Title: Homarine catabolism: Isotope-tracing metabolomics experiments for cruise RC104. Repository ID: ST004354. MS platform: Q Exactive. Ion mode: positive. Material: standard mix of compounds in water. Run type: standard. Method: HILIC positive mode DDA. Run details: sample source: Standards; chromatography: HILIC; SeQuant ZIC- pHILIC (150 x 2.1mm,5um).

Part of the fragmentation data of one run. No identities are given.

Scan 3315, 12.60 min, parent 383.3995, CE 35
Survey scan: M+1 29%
(160.9234;26)
(193.1333;41)
(248.9467;24)
(262.2420;25)
(266.9579;100)
(267.1826;22)
(282.9361;38)
(284.9336;27)
(289.9740;22)
(290.9262;38)
(308.9133;22)
(308.9356;34)
(332.0644;31)
(360.0209;31)

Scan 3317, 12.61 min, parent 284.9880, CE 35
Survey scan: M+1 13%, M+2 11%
(62.0154;16)
(62.0794;19)
(67.0992;25)
(75.9871;20)
(82.8926;18)
(92.0858;19)
(107.9880;18)
(122.1066;18)
(128.9539;41)
(136.9923;23)
(150.9768;35)
(193.2159;23)
(219.2036;100)

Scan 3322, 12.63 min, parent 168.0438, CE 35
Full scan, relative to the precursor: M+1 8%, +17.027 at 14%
(84.0120;7)
(87.0041;3)
(95.0610;4)
(102.0225;78)
(104.0018;4)
(119.0361;5)
(120.0329;61)
(121.9940;4)
(122.0121;30)
(125.0382;5)
(126.0222;5)
(126.0779;3)
(140.0043;7)
(140.0225;15)
(143.0488;7)
(144.0313;3)
(145.0100;17)
(145.0280;100)
(145.1111;3)
(149.1210;2)
(151.1235;3)
(163.0204;21)
(163.0386;39)
(168.0441;19)

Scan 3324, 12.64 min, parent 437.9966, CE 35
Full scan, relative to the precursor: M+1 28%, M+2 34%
(59.9921;19)
(76.9053;18)
(86.0304;16)
(89.0602;20)
(133.0869;22)
(154.9287;17)
(168.9304;18)
(177.7820;16)
(177.9877;17)
(191.0255;22)
(227.0222;19)
(232.0875;19)
(251.9805;21)
(274.9592;100)
(314.7794;16)
(320.9772;19)
(326.8845;25)
(339.2351;24)
(359.7386;16)

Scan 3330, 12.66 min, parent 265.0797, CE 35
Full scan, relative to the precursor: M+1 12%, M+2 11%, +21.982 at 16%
(58.0659;3)
(60.0816;4)
(104.1076;6)
(117.1123;1)
(174.9856;3)
(182.9907;3)
(192.9900;4)
(199.1559;1)
(201.0012;5)
(211.0006;3)
(215.9724;5)
(216.0061;3)
(216.0485;1)
(219.0027;2)
(224.0540;2)
(227.0000;2)
(234.0158;2)
(238.9514;6)
(242.0639;100)
(260.0745;23)
(265.0802;12)

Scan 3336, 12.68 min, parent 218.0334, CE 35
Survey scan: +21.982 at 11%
(85.0291;78)
(97.0815;29)
(100.9917;31)
(175.9783;100)
(194.9868;75)
(209.1603;30)
(212.9609;42)
(212.9766;33)
(212.9969;66)

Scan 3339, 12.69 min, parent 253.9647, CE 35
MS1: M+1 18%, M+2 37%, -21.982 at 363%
(66.9150;4)
(94.9439;3)
(125.0538;3)
(127.9192;3)
(208.0127;11)
(212.9385;99)
(220.9012;4)
(220.9126;9)
(230.9489;100)
(233.1540;3)
(248.9468;40)
(253.9648;19)

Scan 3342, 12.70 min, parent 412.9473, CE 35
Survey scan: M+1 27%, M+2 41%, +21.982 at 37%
(54.9840;15)
(61.0236;14)
(64.0018;14)
(72.9545;14)
(87.0676;17)
(157.9003;16)
(163.8772;14)
(182.0138;16)
(208.8427;17)
(208.9673;27)
(216.8547;19)
(226.7471;15)
(236.9461;15)
(247.0786;14)
(252.9791;20)
(275.9935;17)
(349.0224;36)
(367.0331;100)

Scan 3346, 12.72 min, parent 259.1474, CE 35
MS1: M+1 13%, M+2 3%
(63.9171;6)
(75.9454;6)
(87.9316;7)
(104.1256;6)
(130.9506;7)
(191.0708;6)
(209.9682;15)
(212.9615;16)
(212.9765;100)
(217.1596;15)
(231.1751;11)
(235.9923;76)

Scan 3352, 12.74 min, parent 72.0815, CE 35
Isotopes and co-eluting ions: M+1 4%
(53.0395;1)
(55.0551;21)
(56.0503;1)
(57.0582;8)
(72.0815;100)

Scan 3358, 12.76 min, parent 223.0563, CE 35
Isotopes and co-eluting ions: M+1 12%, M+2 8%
(100.0248;9)
(118.0352;7)
(131.0191;21)
(133.0347;3)
(136.0244;1)
(149.0233;4)
(149.0297;12)
(151.0452;2)
(154.0350;41)
(156.0507;10)
(158.9789;2)
(159.0141;4)
(170.9253;3)
(172.0455;15)
(174.0612;4)
(176.9402;2)
(176.9891;2)
(177.0246;28)
(177.0512;2)
(178.9628;1)
(179.0665;2)
(182.0299;20)
(186.0253;1)
(188.9364;1)
(194.9444;1)
(195.0355;9)
(196.9382;2)
(196.9733;2)
(200.0074;8)
(200.0405;100)
(214.9486;1)
(217.9599;2)
(218.0053;3)
(218.0511;29)
(220.0135;3)
(223.0564;9)

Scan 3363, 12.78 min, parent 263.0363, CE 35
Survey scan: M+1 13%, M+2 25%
(180.9839;1)
(191.0253;14)
(198.9937;3)
(217.0045;100)
(235.0150;46)
(236.9534;2)
(239.9892;5)
(240.0204;61)
(253.0257;2)
(257.9986;4)
(258.0309;8)
(263.0362;9)

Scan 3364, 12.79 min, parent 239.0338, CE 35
(56.0503;7)
(56.9656;8)
(89.0602;2)
(121.9296;1)
(146.9962;3)
(148.1120;4)
(164.1071;3)
(165.1389;8)
(166.1225;4)
(174.9916;25)
(176.1068;6)
(189.9935;2)
(190.1039;5)
(191.0880;2)
(192.9895;96)
(193.0020;69)
(193.1337;41)
(198.0077;8)
(208.0037;5)
(211.0002;100)
(212.1283;9)
(212.9383;6)
(213.0042;2)
(214.9721;4)
(215.9720;31)
(216.0054;40)
(216.0179;9)
(216.0829;5)
(217.0046;3)
(221.1288;8)
(229.0109;2)
(230.9489;7)
(232.9819;2)
(233.9834;16)
(234.0160;46)
(234.0935;7)

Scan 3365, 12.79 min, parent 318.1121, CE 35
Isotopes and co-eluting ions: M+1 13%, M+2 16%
(52.9556;3)
(75.9921;4)
(89.9787;4)
(152.1311;3)
(160.8031;3)
(201.0071;4)
(217.9886;10)
(219.0176;10)
(230.0334;12)
(248.0437;47)
(254.0332;23)
(268.0490;11)
(270.0642;22)
(272.0438;15)
(272.0802;18)
(275.2261;4)
(276.9483;4)
(286.0605;5)
(288.0752;14)
(290.0907;73)
(295.0962;73)
(301.9770;6)
(313.1068;100)
(318.1117;16)

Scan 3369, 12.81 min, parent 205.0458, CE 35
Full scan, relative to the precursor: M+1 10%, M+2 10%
(55.0299;1)
(79.9248;1)
(100.0250;4)
(113.0090;3)
(118.0353;2)
(131.0191;29)
(136.0247;3)
(149.0235;4)
(149.0298;18)
(154.0350;100)
(159.8686;1)
(172.0456;35)
(177.0512;8)
(177.0585;1)
(177.1464;1)
(178.9631;2)
(179.0157;1)
(182.0303;4)
(192.7769;1)
(195.0619;3)
(196.8420;1)
(196.9739;4)
(200.0079;3)
(200.0405;13)

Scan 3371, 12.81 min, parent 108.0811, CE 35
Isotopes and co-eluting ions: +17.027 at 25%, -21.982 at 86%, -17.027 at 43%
(67.0551;1)
(75.8903;1)
(75.9123;2)
(75.9674;1)
(75.9723;1)
(80.9221;1)
(108.0812;100)

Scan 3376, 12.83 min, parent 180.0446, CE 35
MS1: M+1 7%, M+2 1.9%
(56.9656;99)
(57.0707;4)
(62.0210;4)
(74.9761;5)
(78.9536;3)
(94.9162;3)
(97.9919;35)
(116.0022;84)
(120.0804;4)
(128.9859;5)
(134.0126;100)
(134.9990;13)
(139.0180;9)
(146.9964;20)
(152.0236;24)
(153.0096;15)
(157.0287;14)
(157.0519;10)
(158.0150;8)
(165.0071;9)
(174.2014;4)
(174.9849;15)
(174.9919;10)
(175.0627;6)
(176.0255;10)

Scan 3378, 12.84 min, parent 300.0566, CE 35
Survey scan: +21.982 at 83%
(62.0608;1)
(116.9453;1)
(131.0191;13)
(133.0347;4)
(136.0618;4)
(149.0297;6)
(159.0141;3)
(177.0246;30)
(195.0352;9)
(200.0408;3)
(201.2507;1)
(213.0246;14)
(215.0400;4)
(219.7905;1)
(227.0085;1)
(231.0353;10)
(233.0508;3)
(241.0195;14)
(259.0302;100)
(277.0406;67)
(279.0133;2)
(279.7812;2)
(282.0457;6)
(294.9652;3)
(295.0028;1)
(300.0569;11)

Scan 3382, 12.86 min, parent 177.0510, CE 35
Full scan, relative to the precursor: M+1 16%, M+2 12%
(66.9340;1)
(71.0691;1)
(100.0248;6)
(113.0086;3)
(114.0743;1)
(118.0352;5)
(121.0287;1)
(131.0191;57)
(136.0241;2)
(149.0234;25)
(149.0296;41)
(154.0350;100)
(160.0798;2)
(172.0455;40)
(177.0510;14)

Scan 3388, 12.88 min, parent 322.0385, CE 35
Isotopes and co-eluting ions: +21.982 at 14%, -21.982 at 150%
(70.0659;1)
(180.9957;4)
(191.0255;4)
(199.0064;20)
(214.8332;5)
(214.8465;3)
(217.0046;24)
(222.0226;1)
(235.0152;7)
(240.0199;1)
(245.0355;3)
(247.0516;1)
(253.0168;3)
(254.9635;1)
(271.0149;29)
(275.9962;3)
(281.0123;20)
(289.0253;28)
(290.9724;1)
(293.0056;1)
(294.0062;11)
(294.0299;1)
(298.9753;3)
(299.0078;43)
(312.0171;2)
(317.0203;100)
(318.0216;1)
(322.0417;2)

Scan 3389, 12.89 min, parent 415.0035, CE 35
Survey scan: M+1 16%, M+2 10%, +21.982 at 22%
(53.0209;1)
(61.0712;1)
(75.9598;1)
(113.9700;1)
(119.0860;5)
(188.9923;2)
(196.9737;5)
(207.0030;3)
(214.9715;13)
(214.9839;4)
(216.7481;7)
(216.7608;3)
(232.9819;60)
(250.9928;12)
(255.9979;2)
(268.9820;3)
(286.9926;25)
(296.9742;8)
(296.9932;2)
(305.0030;5)
(314.9873;100)
(332.9980;74)
(338.0032;11)
(356.0140;7)
(369.0317;2)
(415.0036;35)

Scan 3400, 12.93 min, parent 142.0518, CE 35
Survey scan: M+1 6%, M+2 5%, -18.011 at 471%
(66.9131;26)
(96.0530;36)
(118.9677;37)
(136.9966;100)

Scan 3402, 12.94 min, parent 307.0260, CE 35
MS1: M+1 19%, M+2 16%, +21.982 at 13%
(58.9538;4)
(59.9247;3)
(86.9680;4)
(191.0256;7)
(217.0047;100)
(222.0104;4)
(235.0155;36)
(240.0207;95)
(258.0312;5)
(260.9769;5)
(263.0370;13)

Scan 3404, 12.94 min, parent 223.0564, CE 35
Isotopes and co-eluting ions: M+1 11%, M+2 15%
(82.0144;1)
(100.0249;11)
(113.0088;1)
(118.0353;6)
(131.0191;19)
(133.0347;3)
(136.0245;2)
(149.0233;1)
(149.0295;7)
(151.0451;1)
(154.0350;34)
(156.0506;9)
(159.0140;3)
(172.0456;11)
(174.0611;4)
(177.0245;26)
(179.0669;1)
(182.0299;23)
(195.0351;9)
(199.0070;1)
(200.0077;5)
(200.0405;100)
(216.8274;3)
(216.8400;1)
(218.0053;2)
(218.0510;26)
(223.0564;6)

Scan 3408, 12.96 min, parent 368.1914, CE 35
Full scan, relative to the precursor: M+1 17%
(66.9986;39)
(74.8973;41)
(85.0292;79)
(87.0449;100)
(172.0025;47)
(184.7840;43)
(227.0264;65)
(303.6811;43)

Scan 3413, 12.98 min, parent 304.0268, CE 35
(69.0706;4)
(69.8804;4)
(94.9680;4)
(111.1170;4)
(130.0351;11)
(154.1383;3)
(156.0508;17)
(165.9836;4)
(171.0613;4)
(172.0458;5)
(182.0299;14)
(193.9793;33)
(199.0071;4)
(199.0567;5)
(200.0404;27)
(201.9848;4)
(211.9897;17)
(215.8190;14)
(215.8321;17)
(216.9949;5)
(219.0110;7)
(219.9950;6)
(220.9898;4)
(221.9900;6)
(236.9534;20)
(239.9876;7)
(254.9642;31)
(257.9984;8)
(262.9662;4)
(263.0000;21)
(272.9727;4)
(277.9800;5)
(281.0111;100)
(298.9533;11)
(299.0219;6)
(304.0271;14)

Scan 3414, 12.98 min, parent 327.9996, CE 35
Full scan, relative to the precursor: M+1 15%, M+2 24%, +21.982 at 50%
(177.0247;29)
(234.9894;38)
(241.0191;43)
(260.9682;100)
(287.0243;53)
(304.9576;60)

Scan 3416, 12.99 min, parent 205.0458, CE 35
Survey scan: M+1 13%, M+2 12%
(100.0248;3)
(102.0555;1)
(113.0088;2)
(118.0354;1)
(131.0193;28)
(136.0247;2)
(149.0235;4)
(149.0298;17)
(154.0351;100)
(172.0457;39)
(177.0511;14)
(182.0302;4)
(183.7762;1)
(196.9740;3)
(200.0082;2)
(200.0407;13)

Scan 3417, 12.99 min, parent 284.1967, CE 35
(110.0617;30)
(124.9135;31)
(126.9162;32)
(205.7596;34)
(208.9674;44)
(217.0053;100)
(224.8185;51)
(224.8288;34)
(235.0168;36)
(239.1396;84)
(240.0213;35)
(244.2300;33)
(245.7210;29)
(248.9473;29)
(280.8311;35)

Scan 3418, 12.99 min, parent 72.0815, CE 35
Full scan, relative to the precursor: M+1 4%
(55.0550;21)
(56.0503;1)
(57.0581;8)
(72.0815;100)

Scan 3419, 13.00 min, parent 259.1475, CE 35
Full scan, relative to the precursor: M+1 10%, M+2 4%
(72.8964;6)
(106.0221;6)
(131.0191;63)
(133.0347;13)
(149.0296;42)
(151.0452;16)
(159.0141;7)
(159.0824;5)
(177.0244;100)
(195.0348;41)
(200.0405;15)
(203.2189;6)
(212.9765;35)
(212.9871;8)
(213.0244;54)
(213.1625;7)
(215.0398;14)
(220.0187;18)
(231.0349;58)
(233.0505;15)
(235.9921;32)
(241.0189;32)

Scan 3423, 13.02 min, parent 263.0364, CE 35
(141.9935;2)
(189.0094;1)
(191.0252;13)
(198.9938;2)
(217.0044;100)
(222.0097;1)
(235.0149;40)
(239.9888;3)
(240.0203;62)
(253.0252;2)
(257.9980;4)
(258.0309;9)
(263.0363;9)

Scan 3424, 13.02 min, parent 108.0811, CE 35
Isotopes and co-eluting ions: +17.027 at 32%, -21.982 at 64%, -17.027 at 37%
(60.9657;2)
(79.0666;1)
(80.9667;1)
(105.9258;1)
(108.0812;100)

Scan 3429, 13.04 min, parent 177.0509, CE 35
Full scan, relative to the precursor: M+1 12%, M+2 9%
(61.9198;1)
(77.9821;1)
(100.0248;5)
(110.9481;2)
(113.0085;2)
(118.0354;3)
(131.0191;59)
(149.0234;43)
(149.0298;39)
(154.0349;100)
(172.0455;39)
(177.0508;13)

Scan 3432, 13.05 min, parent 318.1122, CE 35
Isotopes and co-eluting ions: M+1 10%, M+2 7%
(59.9072;3)
(62.0666;4)
(67.0884;4)
(70.0657;4)
(127.1065;3)
(128.0556;5)
(158.0137;3)
(161.0296;3)
(192.7783;4)
(201.0068;6)
(219.0174;12)
(226.9948;4)
(230.0336;10)
(248.0439;42)
(254.0330;20)
(268.0490;8)
(270.0650;20)
(272.0440;12)
(272.0805;14)
(286.0591;6)
(287.7509;4)
(288.0750;22)
(290.0906;78)
(295.0962;68)
(313.1067;100)
(318.1123;17)

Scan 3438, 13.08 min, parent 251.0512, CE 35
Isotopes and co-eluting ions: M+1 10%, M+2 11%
(62.0639;7)
(67.0112;7)
(84.9885;7)
(100.0249;19)
(118.0353;15)
(131.0193;18)
(133.0350;26)
(149.0300;17)
(151.0455;20)
(153.9958;7)
(154.0353;20)
(156.0507;62)
(166.0355;25)
(174.0612;44)
(177.0248;19)
(179.0668;7)
(200.0411;18)
(210.0249;13)
(218.0508;8)
(226.9946;7)
(228.0351;100)
(234.0957;7)
(241.9873;19)
(247.2564;7)
(251.0487;31)

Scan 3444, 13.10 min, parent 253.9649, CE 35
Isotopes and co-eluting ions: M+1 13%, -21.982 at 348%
(53.0375;4)
(53.9897;3)
(54.8909;4)
(62.0021;4)
(63.0333;4)
(181.9918;3)
(204.9695;6)
(212.9384;91)
(227.0022;4)
(230.9490;100)
(237.1701;5)
(248.9479;28)
(248.9594;29)
(253.9644;17)

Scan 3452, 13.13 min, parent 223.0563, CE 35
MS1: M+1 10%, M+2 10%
(99.1163;2)
(100.0249;7)
(118.0355;5)
(131.0192;17)
(133.0349;3)
(149.0235;8)
(149.0299;9)
(151.0452;2)
(154.0350;35)
(156.0507;11)
(158.9780;4)
(170.9254;7)
(172.0458;11)
(176.9336;4)
(176.9893;6)
(177.0247;24)
(177.0544;2)
(178.9634;5)
(182.0300;16)
(188.9361;6)
(194.9448;6)
(194.9866;3)
(195.0352;8)
(196.9382;13)
(196.9739;7)
(199.9495;4)
(200.0084;9)
(200.0405;100)
(205.0717;2)
(212.9977;3)
(217.9602;5)
(218.0048;4)
(218.0180;2)
(218.0511;25)
(223.0560;9)

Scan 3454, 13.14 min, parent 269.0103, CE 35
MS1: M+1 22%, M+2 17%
(55.9312;5)
(55.9998;6)
(66.9724;5)
(88.0221;42)
(90.0378;40)
(118.0325;18)
(128.9540;8)
(134.0272;69)
(134.9991;16)
(136.0427;100)
(153.0096;25)
(154.8768;6)
(158.0152;25)
(164.0083;6)
(170.8915;6)
(176.0254;45)
(181.0308;11)
(192.0272;5)
(199.0416;17)
(207.9444;5)
(247.8080;6)
(250.9326;6)
(265.9628;5)

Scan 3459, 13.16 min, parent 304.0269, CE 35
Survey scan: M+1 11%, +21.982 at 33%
(69.8841;4)
(69.8984;3)
(71.0924;3)
(111.1172;6)
(130.0351;7)
(131.0193;3)
(155.0667;5)
(156.0509;11)
(171.0621;5)
(172.0458;5)
(174.0616;4)
(182.0300;12)
(186.0249;3)
(193.9792;35)
(199.0573;4)
(200.0406;24)
(210.9645;4)
(211.9897;16)
(216.0415;27)
(216.9951;6)
(219.0109;7)
(219.9950;7)
(235.0065;6)
(236.8978;7)
(236.9534;62)
(252.9312;8)
(254.9642;5)
(256.2645;3)
(263.0010;13)
(272.9620;7)
(275.1476;3)
(277.9473;11)
(281.0110;100)
(282.0132;3)
(299.0230;5)
(304.0274;14)
